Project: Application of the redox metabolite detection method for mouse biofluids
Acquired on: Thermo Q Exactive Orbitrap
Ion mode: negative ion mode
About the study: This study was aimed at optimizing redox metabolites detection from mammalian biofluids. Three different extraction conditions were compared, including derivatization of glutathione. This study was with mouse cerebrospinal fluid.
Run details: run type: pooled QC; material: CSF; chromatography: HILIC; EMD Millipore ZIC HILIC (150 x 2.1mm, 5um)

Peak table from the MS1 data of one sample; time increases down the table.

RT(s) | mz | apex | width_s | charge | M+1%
348 | 587.996 | 5.7e4 | 3 | - | -
348 | 244.973 | 5.4e4 | 4 | - | -
348 | 288.041 | 4.7e4 | 3 | - | -
348 | 185.082 | 4.6e4 | 155 | - | -
348 | 594.979 | 4.4e4 | 4 | - | -
348 | 335.017 | 3.9e4 | 3 | - | -
348 | 172.025 | 3.8e4 | 8 | - | -
348 | 141.092 | 3.8e4 | 24 | - | -
348 | 304.978 | 3.8e4 | 3 | - | -
348 | 161.046 | 3.5e4 | 11 | - | -
348 | 229.958 | 3.5e4 | 3 | - | -
348 | 505.003 | 3.5e4 | 3 | - | -
348 | 166.051 | 3.2e4 | 20 | - | -
348 | 232.006 | 3.0e4 | 14 | - | -
348 | 131.071 | 2.6e4 | 8 | - | -
348 | 267.143 | 2.4e4 | 6 | - | -
348 | 212.002 | 2.4e4 | 9 | - | -
349 | 116.080 | 3.3e4 | 29 | - | -
349 | 211.134 | 2.7e4 | 8 | - | -
349 | 595.993 | 2.5e4 | 36 | - | -
349 | 112.999 | 2.4e4 | 11 | - | -
351 | 216.015 | 3.1e4 | 8 | - | -
351 | 223.134 | 2.6e4 | 12 | - | -
352 | 213.002 | 3.6e4 | 14 | - | -
354 | 155.001 | 1.0e5 | 8 | - | -
354 | 199.098 | 2.7e4 | 8 | - | -
354 | 123.056 | 2.3e4 | 21 | - | -
355 | 145.014 | 2.9e5 | 14 | - | -
355 | 308.981 | 2.6e5 | 4 | - | -
355 | 394.987 | 2.0e5 | 3 | - | -
355 | 289.037 | 1.2e5 | 3 | - | -
355 | 813.925 | 7.2e4 | 8 | 1 | 56
355 | 531.943 | 5.1e4 | 5 | - | -
355 | 292.964 | 5.1e4 | 3 | - | -
355 | 351.979 | 5.0e4 | 3 | - | -
355 | 298.943 | 4.2e4 | 5 | - | -
355 | 365.975 | 3.8e4 | 5 | - | -
355 | 321.985 | 3.3e4 | 5 | - | -
355 | 88.988 | 3.3e4 | 6 | - | -
355 | 338.958 | 3.0e4 | 3 | - | -
355 | 395.053 | 2.8e4 | 3 | - | -
355 | 183.103 | 2.6e4 | 11 | - | -
355 | 239.140 | 2.6e4 | 5 | - | -
355 | 304.978 | 2.6e4 | 4 | - | -
357 | 267.073 | 8.0e4 | 17 | - | -
357 | 194.082 | 4.0e4 | 75 | - | -
357 | 182.989 | 4.0e4 | 20 | - | -
357 | 109.029 | 2.4e4 | 11 | - | -
358 | 83.014 | 1.6e5 | 18 | - | -
358 | 113.061 | 2.4e4 | 14 | - | -
360 | 115.076 | 4.2e5 | 15 | - | -
360 | 178.044 | 3.5e4 | 9 | - | -
361 | 307.003 | 2.9e4 | 12 | - | -
361 | 155.002 | 7.4e4 | 8 | - | -
361 | 612.948 | 6.3e4 | 21 | - | -
361 | 122.033 | 3.5e4 | 39 | - | -
361 | 100.004 | 3.0e4 | 17 | - | -
361 | 609.980 | 2.8e4 | 17 | - | -
361 | 127.040 | 2.8e4 | 14 | - | -
361 | 174.992 | 2.4e4 | 17 | - | -
363 | 390.982 | 2.7e4 | 15 | - | -
364 | 260.993 | 3.0e5 | 3 | 1 | 14
364 | 276.988 | 1.1e5 | 3 | - | -
364 | 608.975 | 9.6e4 | 17 | - | -
364 | 289.037 | 9.2e4 | 3 | - | -
364 | 531.943 | 8.2e4 | 3 | - | -
364 | 594.979 | 6.4e4 | 3 | - | -
364 | 398.956 | 4.8e4 | 6 | - | -
364 | 325.018 | 4.7e4 | 21 | - | -
364 | 321.985 | 3.4e4 | 3 | - | -
364 | 689.156 | 2.4e4 | 3 | - | -
364 | 177.041 | 3.1e5 | 41 | - | -
364 | 586.993 | 2.2e5 | 8 | 1 | 22
364 | 127.004 | 8.0e4 | 17 | - | -
364 | 415.009 | 6.9e4 | 4 | - | -
364 | 661.122 | 5.1e4 | 3 | - | -
364 | 351.979 | 3.9e4 | 5 | - | -
364 | 224.083 | 3.6e4 | 15 | - | -
364 | 129.024 | 3.6e4 | 11 | - | -
364 | 151.981 | 3.3e4 | 9 | - | -
364 | 354.960 | 3.0e4 | 25 | - | -
364 | 112.004 | 2.9e4 | 32 | - | -
364 | 630.958 | 2.9e4 | 17 | - | -
364 | 353.201 | 2.7e4 | 5 | - | -
364 | 123.009 | 2.7e4 | 9 | - | -
364 | 213.982 | 2.5e4 | 14 | - | -
364 | 166.051 | 2.5e4 | 11 | - | -
364 | 213.992 | 2.4e4 | 8 | - | -
365 | 373.023 | 3.9e4 | 20 | - | -
366 | 236.005 | 1.7e5 | 29 | 1 | 10
366 | 369.008 | 1.5e5 | 23 | - | -
366 | 234.034 | 1.2e5 | 21 | - | -
366 | 118.041 | 6.7e4 | 166 | - | -
366 | 216.015 | 6.0e4 | 35 | - | -
366 | 457.175 | 5.1e4 | 19 | - | -
366 | 141.017 | 5.0e4 | 24 | - | -
366 | 503.196 | 5.0e4 | 12 | - | -
366 | 517.212 | 4.7e4 | 17 | 1 | 24
366 | 531.227 | 3.3e4 | 14 | - | -
366 | 275.041 | 3.2e4 | 27 | - | -
366 | 100.040 | 2.3e4 | 6 | - | -
367 | 130.023 | 3.0e5 | 21 | - | -
367 | 101.024 | 2.4e5 | 27 | - | -
367 | 251.017 | 4.5e4 | 17 | - | -
367 | 257.240 | 3.3e4 | 3 | - | -
367 | 349.031 | 3.2e4 | 6 | - | -
368 | 364.053 | 1.2e5 | 24 | - | -
368 | 565.006 | 2.9e4 | 15 | - | -
369 | 144.002 | 7.3e4 | 24 | - | -
369 | 321.047 | 6.7e4 | 20 | - | -
369 | 255.012 | 3.9e4 | 23 | - | -
369 | 337.041 | 3.0e4 | 7 | - | -
370 | 348.029 | 1.2e5 | 23 | - | -
370 | 557.019 | 2.7e4 | 8 | - | -
370 | 355.053 | 7.8e4 | 14 | - | -
370 | 181.012 | 6.9e4 | 21 | - | -
370 | 579.001 | 6.3e4 | 9 | 1 | 28
370 | 505.002 | 5.1e4 | 13 | - | -
370 | 169.018 | 4.7e4 | 15 | - | -
370 | 169.087 | 4.3e4 | 15 | - | -
370 | 132.982 | 4.3e4 | 27 | - | -
370 | 582.972 | 4.0e4 | 9 | - | -
370 | 201.113 | 3.5e4 | 11 | - | -
370 | 342.983 | 2.9e4 | 8 | - | -
370 | 235.035 | 2.8e4 | 15 | - | -
370 | 485.206 | 2.3e4 | 17 | - | -
371 | 241.020 | 2.9e5 | 9 | 1 | 13
371 | 560.990 | 2.8e4 | 6 | - | -
372 | 260.993 | 4.0e5 | 3 | 1 | 9
372 | 321.001 | 3.3e5 | 8 | 1 | 18
372 | 178.992 | 3.1e5 | 6 | - | -
372 | 350.976 | 2.7e5 | 3 | - | -
372 | 165.997 | 2.5e5 | 11 | - | -
372 | 386.973 | 2.3e5 | 6 | 1 | 13
372 | 150.002 | 2.3e5 | 11 | - | -
372 | 289.037 | 1.9e5 | 3 | - | -
372 | 163.025 | 1.8e5 | 29 | - | -
372 | 276.987 | 1.8e5 | 3 | - | -
372 | 812.923 | 1.7e5 | 5 | - | -
372 | 409.043 | 1.7e5 | 17 | - | -
372 | 197.031 | 1.7e5 | 11 | - | -
372 | 275.979 | 1.6e5 | 3 | - | -
372 | 120.999 | 1.5e5 | 12 | - | -
372 | 167.005 | 1.4e5 | 12 | - | -
372 | 148.994 | 1.4e5 | 6 | - | -
372 | 303.975 | 1.3e5 | 3 | - | -
372 | 275.013 | 1.3e5 | 3 | - | -
372 | 362.994 | 1.1e5 | 4 | 1 | 25
372 | 98.743 | 8.8e4 | 5 | - | -
372 | 191.039 | 8.5e4 | 36 | - | -
372 | 531.943 | 8.1e4 | 5 | - | -
372 | 231.989 | 7.9e4 | 3 | - | -
372 | 228.013 | 6.6e4 | 3 | - | -
372 | 261.980 | 6.6e4 | 3 | - | -
372 | 181.992 | 6.3e4 | 9 | - | -
372 | 231.982 | 5.8e4 | 5 | - | -
372 | 398.957 | 5.8e4 | 3 | - | -
372 | 222.982 | 5.5e4 | 5 | - | -
372 | 594.979 | 5.2e4 | 3 | - | -
372 | 123.015 | 4.9e4 | 6 | - | -
372 | 363.038 | 4.8e4 | 6 | - | -
372 | 277.995 | 4.8e4 | 4 | - | -
372 | 408.048 | 4.5e4 | 3 | - | -
372 | 752.976 | 4.4e4 | 6 | - | -
372 | 242.982 | 4.1e4 | 5 | - | -
372 | 335.017 | 3.9e4 | 3 | - | -
372 | 277.145 | 3.6e4 | 5 | - | -
372 | 168.984 | 3.5e4 | 8 | - | -
372 | 234.158 | 3.3e4 | 11 | - | -
372 | 227.005 | 3.3e4 | 8 | - | -
372 | 661.123 | 3.2e4 | 5 | - | -
372 | 352.214 | 3.1e4 | 8 | - | -
372 | 270.102 | 2.9e4 | 16 | - | -
372 | 250.057 | 2.8e4 | 10 | - | -
372 | 324.034 | 2.7e4 | 3 | - | -
372 | 131.071 | 2.6e4 | 11 | - | -
373 | 378.988 | 3.0e5 | 6 | 1 | 19
373 | 244.007 | 1.5e5 | 6 | - | -
373 | 302.052 | 8.5e4 | 5 | - | -
373 | 327.036 | 3.7e4 | 6 | - | -
373 | 269.078 | 2.9e5 | 7 | 1 | 15
373 | 291.008 | 2.7e5 | 5 | 1 | 22
373 | 142.015 | 2.0e5 | 8 | - | -
373 | 353.009 | 1.2e5 | 8 | - | -
373 | 320.063 | 1.2e5 | 6 | - | -
373 | 155.002 | 1.0e5 | 6 | - | -
373 | 207.051 | 7.6e4 | 30 | - | -
373 | 134.049 | 6.8e4 | 8 | - | -
373 | 350.993 | 6.4e4 | 8 | - | -
373 | 155.010 | 6.2e4 | 6 | - | -
373 | 255.019 | 6.1e4 | 3 | - | -
373 | 287.997 | 6.0e4 | 5 | - | -
373 | 153.067 | 5.8e4 | 15 | - | -
373 | 291.036 | 5.8e4 | 11 | - | -
373 | 248.021 | 5.4e4 | 6 | - | -
373 | 133.014 | 5.2e4 | 38 | - | -
373 | 111.020 | 5.0e4 | 33 | - | -
373 | 307.003 | 4.8e4 | 7 | - | -
373 | 116.035 | 4.7e4 | 35 | - | -
373 | 147.066 | 4.2e4 | 6 | - | -
373 | 151.051 | 4.0e4 | 14 | - | -
373 | 214.010 | 3.9e4 | 6 | - | -
373 | 571.016 | 3.9e4 | 6 | - | -
373 | 217.016 | 3.2e4 | 24 | - | -
373 | 140.035 | 3.1e4 | 21 | - | -
373 | 291.974 | 3.1e4 | 11 | - | -
373 | 161.046 | 3.0e4 | 17 | - | -
373 | 400.970 | 2.7e4 | 5 | - | -
373 | 218.031 | 2.4e4 | 11 | - | -
373 | 255.062 | 2.4e4 | 6 | - | -
375 | 115.076 | 3.9e5 | 6 | 1 | 8
375 | 189.004 | 8.0e4 | 29 | - | -
375 | 139.999 | 6.7e4 | 8 | - | -
375 | 219.015 | 5.6e4 | 8 | - | -
375 | 72.993 | 5.0e4 | 66 | - | -
375 | 122.025 | 4.1e4 | 29 | - | -
375 | 365.056 | 3.0e4 | 25 | - | -
375 | 233.007 | 2.7e4 | 5 | - | -
375 | 183.103 | 2.6e4 | 17 | - | -
376 | 126.905 | 3.5e5 | 9 | - | -
376 | 83.014 | 3.4e5 | 36 | - | -
376 | 226.996 | 2.5e5 | 38 | - | -
376 | 154.058 | 2.2e5 | 11 | - | -
376 | 203.083 | 1.8e5 | 15 | - | -
376 | 115.004 | 1.5e5 | 41 | - | -
376 | 124.988 | 1.3e5 | 6 | - | -
376 | 318.932 | 1.2e5 | 6 | - | -
376 | 203.020 | 1.1e5 | 9 | - | -
376 | 148.044 | 9.9e4 | 11 | - | -
376 | 228.993 | 8.0e4 | 20 | - | -
376 | 118.015 | 7.4e4 | 33 | - | -
376 | 88.988 | 6.8e4 | 29 | - | -
376 | 381.970 | 6.1e4 | 9 | - | -
376 | 116.983 | 6.1e4 | 21 | - | -
376 | 390.049 | 5.8e4 | 22 | - | -
376 | 103.004 | 5.3e4 | 53 | - | -
376 | 257.030 | 4.7e4 | 5 | - | -
376 | 86.033 | 4.2e4 | 29 | - | -
376 | 109.041 | 3.9e4 | 35 | - | -
376 | 381.032 | 3.8e4 | 11 | - | -
376 | 122.033 | 3.8e4 | 12 | - | -
376 | 353.975 | 3.6e4 | 9 | - | -
376 | 117.056 | 3.5e4 | 39 | - | -
376 | 137.024 | 3.5e4 | 90 | - | -
376 | 128.007 | 2.7e4 | 11 | - | -
376 | 256.991 | 2.7e4 | 5 | - | -
376 | 393.038 | 2.6e4 | 11 | - | -
377 | 336.057 | 4.9e4 | 8 | - | -
378 | 194.991 | 1.6e5 | 48 | - | -
378 | 144.030 | 1.6e5 | 14 | - | -
378 | 401.058 | 1.2e5 | 17 | - | -
378 | 112.012 | 8.3e4 | 41 | - | -
378 | 126.020 | 7.5e4 | 18 | - | -
378 | 273.025 | 5.2e4 | 9 | - | -
378 | 129.014 | 5.2e4 | 17 | - | -
378 | 146.018 | 3.9e4 | 17 | - | -
378 | 308.988 | 3.9e4 | 20 | - | -
378 | 129.015 | 3.7e4 | 8 | - | -
378 | 166.044 | 3.6e4 | 29 | - | -
378 | 151.001 | 3.6e4 | 15 | - | -
378 | 155.072 | 3.3e4 | 6 | - | -
378 | 386.034 | 3.2e4 | 5 | - | -
378 | 199.098 | 3.2e4 | 6 | - | -
378 | 201.088 | 3.1e4 | 17 | - | -
378 | 208.046 | 2.7e4 | 6 | - | -
378 | 382.063 | 2.4e4 | 20 | - | -
379 | 187.072 | 1.7e5 | 11 | - | -
379 | 114.936 | 3.0e4 | 12 | - | -
379 | 164.057 | 2.9e4 | 21 | - | -
379 | 166.996 | 2.8e4 | 12 | - | -
379 | 246.989 | 2.7e4 | 12 | - | -
379 | 141.019 | 2.7e4 | 9 | - | -
379 | 133.066 | 2.6e4 | 12 | - | -
379 | 199.025 | 2.5e4 | 11 | - | -
379 | 313.004 | 2.3e4 | 30 | - | -
381 | 187.016 | 6.7e4 | 12 | - | -
381 | 270.252 | 3.3e4 | 14 | - | -
381 | 92.025 | 3.1e4 | 8 | - | -
381 | 157.051 | 2.4e4 | 17 | - | -
381 | 349.031 | 2.4e4 | 11 | - | -
381 | 125.097 | 2.3e4 | 17 | - | -
382 | 335.029 | 6.5e4 | 9 | - | -
382 | 379.052 | 3.0e5 | 12 | 1 | 13
382 | 125.995 | 2.0e5 | 12 | - | -
382 | 159.030 | 9.4e4 | 17 | - | -
382 | 277.000 | 8.9e4 | 11 | - | -
382 | 126.996 | 8.8e4 | 11 | - | -
382 | 361.042 | 8.0e4 | 14 | - | -
382 | 124.995 | 7.6e4 | 9 | - | -
382 | 125.991 | 7.1e4 | 12 | - | -
382 | 187.032 | 6.2e4 | 8 | - | -
382 | 124.987 | 5.5e4 | 11 | - | -
382 | 339.001 | 5.4e4 | 9 | - | -
382 | 157.014 | 4.4e4 | 23 | - | -
382 | 274.481 | 4.1e4 | 8 | - | -
382 | 339.034 | 3.9e4 | 12 | - | -
382 | 130.999 | 3.8e4 | 24 | - | -
382 | 123.056 | 3.4e4 | 33 | - | -
382 | 187.037 | 2.9e4 | 8 | - | -
382 | 122.976 | 2.6e4 | 11 | - | -
382 | 144.958 | 2.5e4 | 11 | - | -
382 | 151.076 | 2.3e4 | 6 | - | -
382 | 326.019 | 2.3e4 | 9 | - | -
383 | 593.960 | 9.9e4 | 16 | - | -
383 | 387.038 | 2.3e4 | 11 | - | -
384 | 259.977 | 3.9e5 | 3 | 1 | 10
384 | 229.987 | 3.7e5 | 3 | - | -
384 | 259.985 | 3.6e5 | 3 | - | -
384 | 186.017 | 1.7e5 | 14 | - | -
384 | 350.976 | 1.7e5 | 3 | - | -
384 | 426.937 | 1.6e5 | 5 | - | -
384 | 260.993 | 1.2e5 | 4 | - | -
384 | 275.980 | 9.9e4 | 5 | - | -
384 | 106.981 | 9.3e4 | 11 | - | -
384 | 272.972 | 8.2e4 | 8 | - | -
384 | 273.976 | 6.8e4 | 3 | - | -
384 | 148.986 | 6.7e4 | 14 | - | -
384 | 303.974 | 5.7e4 | 4 | - | -
384 | 124.996 | 5.5e4 | 11 | - | -
384 | 383.024 | 5.2e4 | 12 | - | -
384 | 79.957 | 4.1e4 | 9 | - | -
384 | 143.035 | 4.0e4 | 20 | - | -
384 | 298.047 | 4.0e4 | 5 | - | -
384 | 321.985 | 3.8e4 | 3 | - | -
384 | 401.035 | 3.5e4 | 14 | - | -
384 | 146.973 | 3.4e4 | 12 | - | -
384 | 276.987 | 3.4e4 | 6 | - | -
384 | 96.985 | 3.0e4 | 12 | - | -
384 | 98.001 | 2.9e4 | 8 | - | -
384 | 398.957 | 2.7e4 | 6 | - | -
384 | 232.974 | 2.7e4 | 3 | - | -
384 | 243.023 | 2.5e4 | 9 | - | -
384 | 180.976 | 2.4e4 | 11 | - | -
385 | 315.003 | 4.6e4 | 8 | - | -
385 | 115.076 | 4.0e5 | 9 | - | -
385 | 119.035 | 1.9e5 | 29 | - | -
385 | 146.046 | 1.4e5 | 15 | - | -
385 | 96.977 | 1.1e5 | 15 | - | -
385 | 296.476 | 4.9e4 | 16 | - | -
385 | 335.006 | 4.6e4 | 10 | - | -
385 | 320.990 | 4.5e4 | 12 | - | -
385 | 74.025 | 2.4e4 | 21 | - | -
385 | 199.098 | 2.4e4 | 6 | - | -
385 | 96.970 | 2.3e4 | 11 | - | -
387 | 189.040 | 8.2e4 | 14 | - | -
387 | 455.968 | 4.3e4 | 15 | - | -
387 | 107.050 | 3.0e4 | 42 | - | -
387 | 113.991 | 2.9e4 | 8 | - | -
387 | 124.004 | 2.5e4 | 11 | - | -
388 | 137.036 | 7.7e4 | 26 | - | -
388 | 594.963 | 3.9e4 | 4 | - | -
388 | 225.186 | 3.6e4 | 30 | - | -
388 | 187.061 | 2.6e4 | 35 | - | -
389 | 426.937 | 4.2e5 | 3 | 1 | 17
389 | 520.964 | 4.0e5 | 3 | 1 | 21
389 | 229.987 | 1.9e5 | 3 | 1 | 11
389 | 586.993 | 1.2e5 | 3 | 1 | 31
389 | 260.993 | 1.2e5 | 3 | - | -
389 | 350.976 | 7.4e4 | 3 | - | -
389 | 362.994 | 6.7e4 | 3 | - | -
389 | 275.013 | 5.1e4 | 3 | - | -
389 | 303.975 | 4.6e4 | 3 | - | -
389 | 273.976 | 4.2e4 | 3 | - | -
389 | 276.988 | 4.2e4 | 3 | - | -
389 | 335.017 | 3.2e4 | 3 | - | -
389 | 408.059 | 2.8e4 | 3 | - | -
389 | 330.047 | 2.7e4 | 3 | - | -
389 | 398.955 | 2.5e4 | 2 | - | -
390 | 416.948 | 1.1e5 | 3 | - | -
390 | 143.071 | 8.5e4 | 224 | - | -
390 | 169.087 | 5.0e4 | 94 | - | -
390 | 518.963 | 4.7e4 | 12 | - | -
390 | 169.098 | 2.9e4 | 8 | - | -
390 | 221.182 | 2.8e4 | 15 | - | -
390 | 305.212 | 2.8e4 | 38 | - | -
390 | 249.171 | 2.5e4 | 5 | - | -
390 | 134.047 | 2.3e4 | 9 | - | -
391 | 161.009 | 2.9e5 | 18 | - | -
391 | 353.037 | 5.6e4 | 9 | - | -
391 | 103.999 | 4.5e4 | 27 | - | -
391 | 183.103 | 3.7e4 | 23 | - | -
391 | 295.885 | 3.5e4 | 13 | - | -
391 | 179.056 | 3.2e4 | 27 | - | -
391 | 92.025 | 3.0e4 | 9 | - | -
391 | 229.959 | 2.4e4 | 6 | - | -
392 | 242.078 | 7.1e4 | 18 | - | -
393 | 88.040 | 2.5e4 | 8 | - | -
394 | 100.012 | 2.5e4 | 14 | - | -
395 | 586.993 | 1.5e5 | 3 | - | -
395 | 520.964 | 8.6e4 | 3 | - | -
395 | 362.994 | 4.7e4 | 3 | - | -
395 | 275.013 | 4.5e4 | 3 | - | -
395 | 366.988 | 3.4e4 | 3 | - | -
396 | 426.938 | 3.3e5 | 3 | - | -
396 | 229.987 | 2.2e5 | 3 | - | -
396 | 350.976 | 1.1e5 | 3 | - | -
396 | 416.947 | 1.0e5 | 3 | - | -
396 | 260.993 | 9.6e4 | 3 | - | -
396 | 274.000 | 6.6e4 | 3 | - | -
396 | 273.976 | 4.3e4 | 3 | - | -
